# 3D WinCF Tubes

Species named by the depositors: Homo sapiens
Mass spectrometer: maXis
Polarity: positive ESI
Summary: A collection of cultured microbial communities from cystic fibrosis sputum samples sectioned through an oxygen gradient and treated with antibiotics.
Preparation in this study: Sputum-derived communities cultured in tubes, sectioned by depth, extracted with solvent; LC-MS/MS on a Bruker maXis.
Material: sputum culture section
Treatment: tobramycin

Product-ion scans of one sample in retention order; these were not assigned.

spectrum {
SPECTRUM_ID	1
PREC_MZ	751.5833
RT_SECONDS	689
320.149 / 100
709.383 / 59
711.378 / 43
321.152 / 28
710.385 / 27
712.385 / 19
748.526 / 16
749.529 / 14
256.129 / 14
302.136 / 13
292.152 / 12
274.144 / 11
689.517 / 11
338.159 / 9
}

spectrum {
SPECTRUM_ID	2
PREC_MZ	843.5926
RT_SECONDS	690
843.581 / 100
843.599 / 79
782.559 / 25
275.092 / 20
364.176 / 20
272.973 / 19
99.109 / 18
347.160 / 18
731.452 / 18
175.035 / 18
184.067 / 18
840.851 / 18
110.066 / 17
705.569 / 17
}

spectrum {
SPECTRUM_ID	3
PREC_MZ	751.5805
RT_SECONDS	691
320.146 / 100
709.379 / 70
710.387 / 46
256.129 / 24
302.137 / 24
711.375 / 21
321.153 / 21
712.379 / 18
748.527 / 16
184.068 / 15
749.526 / 14
688.510 / 12
274.142 / 12
338.159 / 12
}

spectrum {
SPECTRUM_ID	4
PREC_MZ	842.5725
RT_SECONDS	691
842.580 / 100
783.579 / 31
206.132 / 19
346.169 / 19
840.494 / 19
101.068 / 18
347.164 / 18
785.570 / 18
304.214 / 17
299.101 / 16
406.172 / 15
87.040 / 15
159.133 / 15
731.456 / 15
}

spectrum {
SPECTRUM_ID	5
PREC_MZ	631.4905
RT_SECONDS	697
631.485 / 100
170.966 / 22
264.268 / 19
354.267 / 17
629.464 / 17
629.536 / 16
252.240 / 14
279.155 / 13
377.265 / 13
621.944 / 13
176.061 / 13
419.933 / 13
441.048 / 13
205.889 / 13
}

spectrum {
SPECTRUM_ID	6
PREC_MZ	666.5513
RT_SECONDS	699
276.121 / 100
204.137 / 65
558.365 / 19
205.139 / 19
277.126 / 18
174.124 / 18
446.244 / 17
121.061 / 12
294.134 / 12
645.955 / 11
266.140 / 10
295.137 / 10
663.510 / 10
101.901 / 10
}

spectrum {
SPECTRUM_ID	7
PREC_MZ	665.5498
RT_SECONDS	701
276.123 / 100
204.135 / 67
277.126 / 28
205.141 / 26
294.134 / 23
174.123 / 19
295.138 / 15
121.062 / 13
495.274 / 13
177.126 / 13
175.131 / 12
118.080 / 12
232.134 / 11
663.467 / 10
}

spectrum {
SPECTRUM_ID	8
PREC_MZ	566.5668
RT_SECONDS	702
181.046 / 100
109.059 / 36
310.313 / 34
282.271 / 28
564.517 / 27
199.060 / 27
137.054 / 18
282.276 / 14
111.114 / 13
153.051 / 12
566.568 / 12
120.078 / 11
155.068 / 10
125.061 / 10
}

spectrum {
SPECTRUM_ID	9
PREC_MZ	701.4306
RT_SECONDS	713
645.367 / 100
184.071 / 84
646.369 / 40
335.213 / 18
356.066 / 12
99.078 / 12
342.310 / 11
648.400 / 11
141.120 / 11
185.069 / 11
322.127 / 10
333.208 / 10
336.223 / 10
369.352 / 10
}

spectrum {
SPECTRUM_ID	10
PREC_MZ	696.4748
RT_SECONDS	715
623.390 / 100
694.635 / 56
624.395 / 51
455.197 / 46
567.323 / 39
568.330 / 34
149.089 / 29
645.366 / 27
341.038 / 19
511.256 / 19
512.278 / 19
623.460 / 18
694.519 / 17
693.533 / 17
}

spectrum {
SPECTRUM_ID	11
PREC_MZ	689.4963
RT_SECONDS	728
689.493 / 100
620.542 / 22
619.524 / 21
577.519 / 16
686.553 / 12
241.069 / 12
466.249 / 12
125.015 / 11
465.243 / 11
687.567 / 11
368.361 / 11
333.009 / 10
687.432 / 10
575.505 / 10
}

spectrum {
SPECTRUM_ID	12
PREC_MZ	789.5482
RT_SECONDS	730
789.545 / 100
184.070 / 94
786.583 / 48
787.606 / 34
323.118 / 19
124.995 / 18
221.157 / 18
177.071 / 17
124.083 / 17
235.096 / 16
236.093 / 16
280.089 / 16
674.450 / 15
539.370 / 15
}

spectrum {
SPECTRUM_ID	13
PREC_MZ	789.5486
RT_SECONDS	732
789.546 / 100
184.070 / 42
786.578 / 24
787.607 / 16
87.046 / 10
605.542 / 10
104.104 / 9
678.419 / 9
170.951 / 9
785.562 / 9
307.194 / 8
677.423 / 8
689.017 / 8
281.083 / 8
}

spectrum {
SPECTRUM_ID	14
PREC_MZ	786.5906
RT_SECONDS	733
184.072 / 100
279.085 / 62
786.585 / 54
297.100 / 29
353.162 / 23
280.087 / 23
784.577 / 17
354.169 / 16
235.095 / 15
605.547 / 14
95.034 / 13
146.981 / 12
505.376 / 12
127.078 / 12
}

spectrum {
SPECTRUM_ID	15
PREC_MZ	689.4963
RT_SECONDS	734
689.495 / 100
577.373 / 38
619.527 / 38
579.385 / 27
465.237 / 25
242.069 / 17
223.060 / 16
687.508 / 15
133.089 / 15
239.052 / 14
297.129 / 14
162.994 / 14
216.921 / 14
98.991 / 13
}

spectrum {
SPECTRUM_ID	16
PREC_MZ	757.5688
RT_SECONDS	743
757.569 / 100
184.071 / 96
185.075 / 23
146.977 / 20
124.081 / 15
645.438 / 14
299.063 / 14
656.592 / 13
177.110 / 12
181.080 / 12
367.873 / 12
390.987 / 12
696.540 / 12
500.370 / 12
}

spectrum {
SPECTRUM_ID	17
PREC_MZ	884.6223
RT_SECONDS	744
884.630 / 100
392.175 / 25
283.015 / 20
374.152 / 19
263.083 / 18
421.272 / 17
337.135 / 16
328.152 / 16
118.082 / 15
137.125 / 15
292.008 / 15
117.095 / 15
226.942 / 15
145.060 / 14
}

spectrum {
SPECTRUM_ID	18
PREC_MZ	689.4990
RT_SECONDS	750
689.495 / 100
216.915 / 21
241.069 / 16
621.523 / 15
686.570 / 14
321.927 / 14
578.368 / 14
455.112 / 13
577.319 / 13
685.592 / 13
546.965 / 13
177.108 / 13
196.069 / 13
277.981 / 12
}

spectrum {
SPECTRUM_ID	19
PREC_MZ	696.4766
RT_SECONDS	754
560.500 / 100
561.500 / 40
694.628 / 14
693.554 / 11
253.067 / 11
529.034 / 10
158.020 / 8
333.230 / 8
185.992 / 7
210.130 / 7
515.099 / 6
190.018 / 6
352.251 / 6
427.286 / 6
}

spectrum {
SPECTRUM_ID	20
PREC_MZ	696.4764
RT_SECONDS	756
560.500 / 100
561.504 / 49
694.634 / 35
575.511 / 12
207.061 / 10
253.068 / 10
269.239 / 9
562.512 / 8
270.248 / 8
692.530 / 8
269.826 / 7
561.350 / 7
235.231 / 7
254.069 / 7
}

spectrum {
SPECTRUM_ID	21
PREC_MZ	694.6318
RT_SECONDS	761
560.503 / 100
253.069 / 82
181.049 / 52
327.142 / 46
694.628 / 46
209.081 / 39
691.538 / 25
691.501 / 18
691.462 / 17
235.052 / 16
331.079 / 16
354.049 / 16
181.087 / 15
253.118 / 15
}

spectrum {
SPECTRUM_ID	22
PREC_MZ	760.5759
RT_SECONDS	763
184.070 / 100
420.884 / 29
146.978 / 18
226.947 / 17
676.975 / 15
185.073 / 15
185.096 / 15
757.580 / 15
95.078 / 14
694.470 / 14
59.014 / 13
177.158 / 13
551.539 / 13
120.983 / 12
}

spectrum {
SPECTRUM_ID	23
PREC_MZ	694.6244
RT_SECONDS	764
253.067 / 100
235.058 / 49
181.047 / 40
207.062 / 39
209.077 / 35
694.625 / 33
327.140 / 27
163.072 / 20
560.499 / 20
254.072 / 15
309.133 / 15
181.086 / 13
561.511 / 11
133.086 / 10
}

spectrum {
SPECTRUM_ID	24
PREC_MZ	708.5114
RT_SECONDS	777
607.391 / 100
551.329 / 90
663.450 / 52
495.265 / 39
608.392 / 28
664.456 / 24
552.335 / 24
496.268 / 11
439.204 / 10
609.396 / 9
553.324 / 7
184.070 / 6
134.975 / 5
497.273 / 5
}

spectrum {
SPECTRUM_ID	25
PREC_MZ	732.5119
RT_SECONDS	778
687.445 / 100
688.443 / 31
184.071 / 22
689.450 / 19
686.436 / 18
687.509 / 12
663.454 / 12
674.612 / 12
617.507 / 11
552.036 / 10
133.083 / 9
89.053 / 9
195.141 / 9
685.814 / 8
}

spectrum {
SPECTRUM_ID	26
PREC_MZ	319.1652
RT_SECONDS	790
319.165 / 100
237.110 / 21
278.137 / 16
263.110 / 16
238.111 / 15
107.055 / 14
212.099 / 14
197.092 / 14
259.167 / 14
212.111 / 13
227.151 / 13
127.046 / 13
209.082 / 13
277.156 / 12
}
